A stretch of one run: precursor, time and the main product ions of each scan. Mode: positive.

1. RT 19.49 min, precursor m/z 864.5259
**major [above 50% of base peak]** 743.517, 847.489
**moderate [10-50%]** 329.189, 477.212, 639.421, 829.568
**minor [below 10%]** 288.842, 362.864, 417.485, 505.131, 507.227, 564.470, 565.281, 607.545, 655.739, 699.445, 707.243, 725.548, 728.878, 760.879, 784.932, 797.891, 803.981, 819.654, 835.898, 838.563, 840.694, 846.515

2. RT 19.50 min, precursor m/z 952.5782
**major [above 50% of base peak]** 831.545, 935.520
**moderate [10-50%]** 329.179, 727.463, 917.667, 918.509
**minor [below 10%]** 283.196, 311.039, 353.037, 355.133, 371.746, 430.815, 445.065, 477.357, 551.875, 611.322, 702.894, 703.736, 769.506, 780.420, 794.026, 798.925, 855.306, 888.462, 894.877, 896.944, 915.281, 917.260

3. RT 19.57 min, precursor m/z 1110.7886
**major [above 50% of base peak]** 702.879, 770.876, 838.881, 906.853, 974.882
**moderate [10-50%]** 430.847, 431.171, 566.950, 634.875, 838.468, 940.813, 1042.787
**minor [below 10%]** 362.933, 498.895, 566.627, 567.427, 626.484, 631.634, 770.527, 771.928, 872.468, 904.298, 907.543, 974.343, 1008.839, 1059.654, 1068.337, 1087.671

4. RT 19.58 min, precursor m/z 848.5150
**major [above 50% of base peak]** 831.538
**moderate [10-50%]** 373.171, 727.509
**minor [below 10%]** 267.034, 269.102, 295.182, 373.881, 397.239, 401.404, 417.118, 475.283, 507.260, 508.979, 549.388, 550.553, 551.654, 593.308, 655.352, 665.311, 711.190, 712.882, 728.268, 787.686, 813.585, 825.748, 830.707, 831.985, 832.522

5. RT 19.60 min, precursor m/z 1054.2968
**major [above 50% of base peak]** 299.062, 355.070
**moderate [10-50%]** 149.045, 167.056, 221.084, 225.043, 239.095, 281.051, 359.029, 415.038, 429.089
**minor [below 10%]** 107.957, 117.025, 132.147, 161.977, 171.938, 173.142, 285.011, 285.343, 341.018, 344.978, 373.079, 469.452, 475.005, 493.712, 495.302, 873.832, 883.805

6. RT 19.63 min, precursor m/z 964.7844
**major [above 50% of base peak]** 692.872, 760.774, 828.855, 896.762
**moderate [10-50%]** 420.864, 556.864, 624.804
**minor [below 10%]** 401.161, 567.419, 625.550, 693.839, 694.529, 702.791, 722.517, 761.231, 761.804, 770.871, 828.482, 829.430, 830.691, 851.715, 862.882, 897.213, 913.231, 919.081, 929.770, 947.569, 949.016

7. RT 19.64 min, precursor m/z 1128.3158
**major [above 50% of base peak]** 239.095, 299.061, 355.070, 359.028
**moderate [10-50%]** 149.045, 167.055, 221.083, 225.043, 281.051, 285.009, 300.062, 356.070, 360.030, 415.036, 416.038, 429.088, 430.088, 716.658, 827.513, 842.391, 1111.556
**minor [below 10%]** 184.228, 229.163, 331.406, 335.842, 344.977, 450.404, 549.267

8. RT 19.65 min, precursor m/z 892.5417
**major [above 50% of base peak]** 875.584
**moderate [10-50%]** 355.006, 373.251, 857.815
**minor [below 10%]** 313.223, 353.065, 353.438, 358.401, 417.147, 536.361, 579.352, 597.731, 639.262, 692.068, 693.042, 698.593, 753.377, 756.192, 756.868, 761.140, 771.354, 771.759, 787.581, 815.653, 831.616, 865.894, 874.883, 883.523

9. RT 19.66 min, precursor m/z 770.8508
**major [above 50% of base peak]** 430.906, 498.909, 566.917, 634.900, 702.844
**moderate [10-50%]** 362.843
**minor [below 10%]** 226.907, 294.965, 498.254, 499.446, 499.990, 563.885, 567.705, 634.409, 703.392, 703.853, 753.687

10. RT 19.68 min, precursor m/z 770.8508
**major [above 50% of base peak]** 226.951
**moderate [10-50%]** 294.939, 362.927, 430.915
**minor [below 10%]** 127.030, 142.847, 158.964, 221.062, 260.200, 325.399, 371.758, 377.699, 411.170, 430.161, 462.776, 516.650, 567.790

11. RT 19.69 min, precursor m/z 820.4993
**major [above 50% of base peak]** 699.385, 803.549
**moderate [10-50%]** 329.260, 477.242, 548.780, 595.264, 616.836, 684.827, 699.899, 752.800, 785.518, 802.991
**minor [below 10%]** 309.174, 311.276, 315.030, 477.668, 480.809, 507.465, 567.012, 611.382, 616.182, 635.512, 655.499, 697.323, 700.506, 785.858, 797.512, 811.597

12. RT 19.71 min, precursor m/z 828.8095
**major [above 50% of base peak]** 624.831, 692.841, 760.820
**moderate [10-50%]** 488.856, 556.859
**minor [below 10%]** 420.826, 421.194, 431.106, 566.665, 567.195, 567.825, 624.130, 655.318, 661.405, 692.087, 693.387, 694.289, 702.805, 760.269, 793.692, 805.633, 811.353, 811.990, 819.999

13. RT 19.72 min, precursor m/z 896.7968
**major [above 50% of base peak]** 692.909, 760.861
**moderate [10-50%]** 420.765, 488.906, 556.840, 624.853, 761.545, 828.819
**minor [below 10%]** 362.806, 421.158, 430.892, 625.639, 634.913, 692.600, 702.887, 762.780, 770.771, 784.771, 794.951, 829.177, 836.602, 839.119, 861.870, 862.851, 878.161, 878.710, 879.492, 887.988

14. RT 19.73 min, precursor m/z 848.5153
**major [above 50% of base peak]** 831.545
**moderate [10-50%]** 373.213, 727.389
**minor [below 10%]** 251.172, 313.054, 329.185, 339.305, 369.108, 372.818, 397.178, 463.135, 595.427, 611.298, 681.593, 699.660, 712.059, 712.711, 771.047, 787.990, 802.203, 803.499, 804.983, 808.823, 813.426, 814.305, 830.388, 830.891, 832.591

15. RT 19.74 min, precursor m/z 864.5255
**major [above 50% of base peak]** 743.409, 847.541
**moderate [10-50%]** 329.262, 477.508, 639.320, 743.735, 744.076, 796.736, 828.961, 829.714
**minor [below 10%]** 373.308, 430.983, 477.186, 593.213, 595.412, 611.540, 632.231, 697.531, 699.596, 711.002, 758.198, 759.402, 816.749, 818.129, 829.383, 835.535, 841.543, 846.428

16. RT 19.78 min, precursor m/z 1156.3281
**major [above 50% of base peak]** 118.141, 126.838, 135.964, 161.099, 186.212, 207.002, 238.987, 321.854, 332.159, 476.004, 671.009, 965.920

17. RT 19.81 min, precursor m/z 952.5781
**major [above 50% of base peak]** 935.577
**moderate [10-50%]** 329.194, 680.715, 831.526
**minor [below 10%]** 309.274, 311.028, 313.373, 352.194, 395.313, 447.453, 477.296, 505.184, 567.314, 611.301, 635.361, 787.455, 816.093, 832.677, 850.236, 875.725, 877.569, 891.632, 896.605, 904.600, 910.621, 917.542, 929.538, 935.033

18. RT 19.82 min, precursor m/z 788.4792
**major [above 50% of base peak]** 127.038, 128.853, 131.001, 226.951, 305.741, 377.177, 378.233, 446.756, 468.955
**moderate [10-50%]** 89.059

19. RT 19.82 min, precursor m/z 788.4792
**major [above 50% of base peak]** 771.588
**moderate [10-50%]** 430.953, 516.102, 516.928, 583.867, 584.834, 634.832, 651.805, 652.271, 652.784, 653.132, 693.434, 719.895, 720.797, 727.618, 728.657, 771.134
**minor [below 10%]** 265.086, 313.047, 373.353, 380.898, 431.430, 448.766, 625.878, 650.694, 743.449, 772.235, 772.639

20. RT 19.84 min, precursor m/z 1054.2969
**major [above 50% of base peak]** 239.094, 299.061, 355.070
**moderate [10-50%]** 149.045, 167.055, 221.084, 225.043, 281.051, 359.028, 415.037, 429.088
**minor [below 10%]** 104.078, 180.976, 204.099, 240.778, 295.100, 320.835, 334.125, 344.976, 503.109, 613.359, 993.695

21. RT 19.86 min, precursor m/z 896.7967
**major [above 50% of base peak]** 624.817, 692.844, 760.830
**moderate [10-50%]** 430.980, 488.935, 556.880, 828.855
**minor [below 10%]** 352.853, 420.467, 420.768, 421.098, 539.152, 566.932, 581.442, 623.652, 624.264, 625.531, 634.930, 637.591, 691.936, 692.423, 703.160, 760.377, 812.919, 829.743, 851.025, 873.965, 879.741

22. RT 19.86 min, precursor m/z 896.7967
**major [above 50% of base peak]** 226.951, 352.897
**moderate [10-50%]** 102.969, 132.899, 166.120, 194.189, 205.912, 216.923, 218.149, 230.155, 240.214, 264.093, 296.337, 349.354, 362.925, 368.080, 386.160, 420.886, 490.677, 618.000, 710.117

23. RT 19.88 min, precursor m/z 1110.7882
**major [above 50% of base peak]** 226.951, 362.926, 430.913
**moderate [10-50%]** 124.116, 128.030, 145.862, 194.206, 210.030, 229.026, 237.166, 240.903, 274.187, 304.711, 498.899, 818.792, 1079.713

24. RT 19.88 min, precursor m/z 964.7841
**major [above 50% of base peak]** 692.891, 760.852, 828.823
**moderate [10-50%]** 556.907, 624.889, 692.575, 829.524, 896.831, 947.615
**minor [below 10%]** 352.877, 363.011, 421.057, 431.027, 438.218, 488.861, 498.916, 566.818, 584.175, 691.987, 693.921, 703.115, 760.348, 763.876, 770.834, 829.966, 894.903, 906.104, 911.925

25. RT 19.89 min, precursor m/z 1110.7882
**major [above 50% of base peak]** 702.844, 770.870, 838.819, 906.799, 974.821
**moderate [10-50%]** 566.853, 634.863, 907.234, 940.796, 1042.762, 1076.942
**minor [below 10%]** 362.789, 430.791, 431.115, 498.990, 532.763, 627.351, 702.376, 703.288, 770.181, 770.545, 837.690, 839.516, 906.411, 957.591, 973.722, 1008.345, 1008.719

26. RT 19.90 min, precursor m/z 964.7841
**major [above 50% of base peak]** 226.951, 352.899, 362.926, 420.886
**moderate [10-50%]** 104.880, 110.015, 184.788, 223.052, 334.374, 340.116, 388.288, 737.196, 793.672

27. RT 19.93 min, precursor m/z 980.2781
**major [above 50% of base peak]** 299.061, 355.070
**moderate [10-50%]** 149.044, 167.055, 221.084, 225.042, 239.094, 281.051, 341.017, 344.976, 359.028, 415.036, 429.087
**minor [below 10%]** 99.027, 120.854, 139.108, 151.947, 242.770, 280.780, 323.814, 824.276

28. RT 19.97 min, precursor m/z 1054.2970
**major [above 50% of base peak]** 239.095, 299.062, 355.070
**moderate [10-50%]** 149.045, 167.055, 221.084, 225.043, 226.044, 281.052, 285.010, 299.307, 300.062, 341.016, 356.070, 359.029, 360.029, 415.037, 416.038, 429.090, 430.090, 801.642
**minor [below 10%]** 158.152, 303.206, 308.106, 375.155, 434.134, 484.796, 638.706

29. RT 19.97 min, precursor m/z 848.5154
**major [above 50% of base peak]** 831.545
**moderate [10-50%]** 373.169, 727.467
**minor [below 10%]** 295.106, 315.146, 353.419, 397.245, 498.799, 507.368, 535.181, 564.557, 584.847, 595.213, 595.690, 637.380, 653.946, 655.346, 699.600, 712.678, 713.125, 735.477, 787.375, 803.081, 803.704, 813.380, 813.827, 830.707, 831.995

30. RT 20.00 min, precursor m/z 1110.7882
**major [above 50% of base peak]** 702.813, 770.802, 838.838, 906.865
**moderate [10-50%]** 430.862, 566.759, 634.860, 771.223, 974.811, 981.482, 1008.725, 1042.878
**minor [below 10%]** 498.920, 702.498, 703.261, 770.451, 771.807, 809.756, 839.318, 839.769, 872.790, 906.108, 907.612, 908.022, 940.629, 975.354, 1008.010, 1093.652

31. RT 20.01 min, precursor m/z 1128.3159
**major [above 50% of base peak]** 239.094, 299.062, 355.069, 356.070, 359.028
**moderate [10-50%]** 149.045, 167.055, 221.084, 225.042, 240.095, 281.051, 285.010, 286.009, 300.061, 360.028, 392.764, 398.786, 415.038, 429.088, 430.089, 452.091
**minor [below 10%]** 116.911, 151.097

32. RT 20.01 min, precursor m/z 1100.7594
**major [above 50% of base peak]** 760.868, 828.742, 896.828, 964.700, 1032.785
**moderate [10-50%]** 420.850, 624.850, 692.826, 702.967, 829.078, 906.514, 920.293, 964.104, 999.216, 1083.767
**minor [below 10%]** 488.839, 665.754, 770.779, 829.455, 862.907, 896.284, 906.997, 957.046, 966.875, 1010.924, 1015.622, 1022.581, 1078.142

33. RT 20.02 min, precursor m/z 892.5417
**major [above 50% of base peak]** 875.585
**moderate [10-50%]** 373.219, 771.458
**minor [below 10%]** 251.128, 324.829, 353.405, 359.024, 459.100, 504.582, 552.844, 611.447, 620.781, 648.392, 683.358, 694.598, 726.070, 729.552, 743.565, 756.795, 787.476, 797.863, 826.208, 857.494, 857.964, 858.757, 873.478, 874.473, 876.146

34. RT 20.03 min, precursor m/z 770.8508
**major [above 50% of base peak]** 430.914, 498.887, 566.903, 634.862, 702.859
**moderate [10-50%]** 362.924
**minor [below 10%]** 226.872, 635.499, 703.510, 752.655, 753.570

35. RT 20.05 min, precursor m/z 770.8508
**major [above 50% of base peak]** 226.951
**moderate [10-50%]** 294.939, 362.927, 430.913
**minor [below 10%]** 95.920, 133.154, 136.014, 149.069, 158.964, 360.428, 373.033, 408.733

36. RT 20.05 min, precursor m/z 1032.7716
**major [above 50% of base peak]** 692.817, 760.756, 828.831, 896.879
**moderate [10-50%]** 556.810, 624.834, 761.170, 761.655, 964.766, 1015.637
**minor [below 10%]** 420.909, 489.014, 586.617, 634.838, 702.622, 765.841, 794.803, 828.013, 829.577, 838.927, 862.798, 895.956, 897.343, 931.263, 957.040, 1009.540, 1015.020, 1016.893

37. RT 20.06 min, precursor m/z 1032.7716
**major [above 50% of base peak]** 226.951, 352.897, 420.885
**moderate [10-50%]** 103.074, 110.151, 196.226, 201.985, 272.881, 273.033, 724.880, 968.082

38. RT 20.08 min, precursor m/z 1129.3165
**major [above 50% of base peak]** 340.984, 355.054, 429.147, 430.093, 431.061
**moderate [10-50%]** 325.030, 325.882, 326.922, 328.858, 342.005, 342.957, 355.817, 356.146, 356.982, 503.154, 504.239
**minor [below 10%]** 327.882, 416.020, 505.106, 702.720, 790.721, 895.640, 923.149, 937.547, 1061.728, 1063.189, 1095.723, 1112.450

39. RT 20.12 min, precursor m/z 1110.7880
**major [above 50% of base peak]** 770.867, 838.804, 906.873, 974.802
**moderate [10-50%]** 430.890, 498.882, 566.832, 634.923, 702.815, 907.447, 1008.333, 1008.795, 1042.903
**minor [below 10%]** 634.554, 703.469, 837.445, 838.103, 839.257, 914.954, 932.541, 940.487, 975.227, 981.428, 996.997, 1040.062, 1042.542, 1076.921, 1088.086

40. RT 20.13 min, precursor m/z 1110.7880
**major [above 50% of base peak]** 226.951, 362.925, 430.913
**moderate [10-50%]** 111.033, 121.975, 132.165, 202.834, 218.257, 247.883, 302.130, 329.006

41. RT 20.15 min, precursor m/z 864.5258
**major [above 50% of base peak]** 743.451, 847.510
**moderate [10-50%]** 329.067, 477.212, 631.491, 639.306, 699.599, 819.090, 829.603, 848.089
**minor [below 10%]** 269.154, 373.065, 430.963, 433.283, 457.127, 566.656, 567.207, 593.129, 655.486, 697.568, 712.894, 728.886, 741.639, 766.397, 796.780, 811.904, 830.454, 841.285

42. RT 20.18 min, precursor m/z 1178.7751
**major [above 50% of base peak]** 838.876, 906.806
**moderate [10-50%]** 634.837, 702.867, 770.847, 940.792, 974.770, 1008.489, 1042.740, 1110.256, 1110.719
**minor [below 10%]** 430.841, 498.803, 566.825, 635.243, 771.398, 838.526, 843.023, 975.256, 1008.859, 1009.425, 1041.662, 1070.944, 1077.143, 1092.778, 1121.708, 1144.808, 1156.128

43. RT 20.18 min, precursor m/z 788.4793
**major [above 50% of base peak]** 771.471
**moderate [10-50%]** 583.986, 652.852, 719.833
**minor [below 10%]** 267.171, 269.185, 311.751, 445.080, 447.716, 448.853, 489.073, 516.810, 517.430, 566.704, 585.064, 651.725, 652.034, 702.953, 709.080, 711.598, 720.520, 721.001, 727.568, 754.860, 756.872, 770.845, 771.877, 779.113

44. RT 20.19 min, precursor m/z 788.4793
**major [above 50% of base peak]** 121.064, 132.042, 133.085, 163.009, 173.880, 190.127, 232.832, 233.183, 251.100, 346.414, 399.493, 431.244, 468.791
**moderate [10-50%]** 90.020, 91.003, 117.095

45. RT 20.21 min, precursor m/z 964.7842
**major [above 50% of base peak]** 692.935, 760.770, 828.852
**moderate [10-50%]** 420.927, 430.839, 488.834, 556.574, 557.063, 624.825, 692.605, 896.800, 947.698
**minor [below 10%]** 353.022, 567.108, 623.617, 625.276, 634.559, 702.412, 709.047, 752.165, 761.184, 761.918, 770.868, 774.845, 828.230, 884.360, 906.678, 930.094

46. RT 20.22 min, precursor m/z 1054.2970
**major [above 50% of base peak]** 239.095, 299.061, 355.070, 356.070, 359.028
**moderate [10-50%]** 149.045, 167.055, 221.084, 225.043, 240.096, 281.050, 285.009, 291.304, 295.101, 300.062, 360.030, 415.036, 416.035, 429.088, 430.090, 691.212, 779.671
**minor [below 10%]** 107.873, 118.983, 136.078, 153.875, 228.268

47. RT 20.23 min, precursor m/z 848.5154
**major [above 50% of base peak]** 831.558
**moderate [10-50%]** 372.974, 727.507
**minor [below 10%]** 267.091, 269.013, 373.357, 401.366, 417.285, 443.391, 505.317, 575.305, 585.748, 593.477, 631.507, 636.586, 644.643, 662.607, 713.115, 780.380, 780.905, 787.261, 788.092, 803.830, 813.866, 821.848, 830.687, 832.169, 832.546

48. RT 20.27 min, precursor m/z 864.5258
**major [above 50% of base peak]** 743.471, 847.579
**moderate [10-50%]** 329.270, 803.517, 829.494
**minor [below 10%]** 326.994, 353.196, 373.123, 463.390, 477.002, 477.379, 494.288, 522.348, 567.175, 595.855, 639.371, 652.268, 655.653, 699.397, 741.516, 744.090, 759.627, 767.694, 787.561, 796.901, 818.779, 828.945, 846.636

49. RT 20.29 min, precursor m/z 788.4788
**major [above 50% of base peak]** 96.056, 98.090, 105.070, 133.086, 144.152, 153.823, 250.874, 325.753, 356.993, 567.804, 639.348
**moderate [10-50%]** 86.118

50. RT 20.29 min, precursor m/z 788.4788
**major [above 50% of base peak]** 771.504
**moderate [10-50%]** 447.867, 516.714, 583.764, 584.761, 651.881, 719.884
**minor [below 10%]** 226.855, 299.039, 378.823, 430.899, 436.393, 499.050, 515.910, 585.151, 603.791, 635.626, 639.412, 652.221, 652.814, 653.557, 720.794, 727.662, 744.943, 748.935, 753.443, 760.355, 770.946

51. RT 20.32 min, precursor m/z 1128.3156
**major [above 50% of base peak]** 299.062, 355.070, 359.029
**moderate [10-50%]** 167.055, 221.084, 225.043, 239.095, 281.052, 285.010, 300.062, 356.071, 360.029, 415.036, 429.089, 430.090
**minor [below 10%]** 118.026, 149.045, 208.970, 294.119, 470.391, 486.589

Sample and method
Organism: Komagataella phaffii
MS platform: Orbitrap ID-X
Preparation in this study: Reverse phase Acquity HSS T3 column (2.1x150 mm, 1.8 um), ACN/water and IPA/ACN with ammonium formate and formic acid, 23 min gradient; Orbitrap ID-X, positive mode, MSn with ion trap MS3.
Material: yeast cells
Method: reverse phase, positive mode, MSn (MS3) on Orbitrap ID-X
Study: Komagataella phaffii lipids RP IDX
MassIVE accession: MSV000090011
